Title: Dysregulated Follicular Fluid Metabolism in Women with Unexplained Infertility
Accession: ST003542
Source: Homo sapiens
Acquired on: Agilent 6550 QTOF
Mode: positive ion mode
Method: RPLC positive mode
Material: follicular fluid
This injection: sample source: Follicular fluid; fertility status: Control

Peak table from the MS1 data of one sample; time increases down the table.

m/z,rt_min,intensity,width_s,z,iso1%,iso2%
235.1279,21.04,4.2e2,13,-,-,-
106.0637,21.05,5.5e2,20,-,-,-
148.0938,21.05,5.4e2,8,-,-,-
259.0807,21.05,5.0e2,38,-,-,-
252.7979,21.05,5.0e2,21,-,-,-
165.0616,21.05,5.0e2,10,-,-,-
476.6145,21.05,3.9e2,24,-,-,-
206.0989,21.07,4.7e2,57,-,-,-
201.0022,21.07,4.6e2,15,-,-,-
360.6995,21.07,3.5e2,10,-,-,-
100.0740,21.09,4.7e3,11,-,-,-
189.0175,21.09,9.1e2,36,-,-,-
201.0991,21.09,6.3e2,93,-,-,-
300.2852,21.09,4.3e2,25,-,-,-
179.1393,21.09,4.3e2,25,-,-,-
132.8997,21.09,4.1e2,10,-,-,-
191.1022,21.09,3.6e2,13,-,-,-
146.0889,21.10,5.3e2,63,-,-,-
254.8190,21.10,5.0e2,176,-,-,-
157.1192,21.10,4.7e2,12,-,-,-
195.0044,21.10,4.1e2,15,-,-,-
301.9642,21.10,3.9e2,10,-,-,-
109.0386,21.12,8.4e2,27,-,-,-
153.0625,21.12,6.3e2,20,-,-,-
190.1222,21.12,4.9e2,33,-,-,-
183.9107,21.12,4.8e2,27,-,-,-
135.9673,21.12,4.2e2,6,-,-,-
357.0563,21.12,3.3e2,15,-,-,-
103.0530,21.12,3.2e2,13,-,-,-
153.0577,21.14,7.1e2,15,-,-,-
229.0092,21.14,5.6e2,74,-,-,-
169.0482,21.14,5.0e2,19,-,-,-
188.0883,21.14,4.4e2,14,-,-,-
163.1098,21.14,4.3e2,25,-,-,-
362.6962,21.14,4.2e2,14,-,-,-
102.0532,21.14,3.6e2,24,-,-,-
223.0886,21.14,3.5e2,23,-,-,-
221.0220,21.14,3.2e2,10,-,-,-
234.0753,21.14,3.0e2,15,-,-,-
188.0631,21.15,6.9e2,13,-,-,-
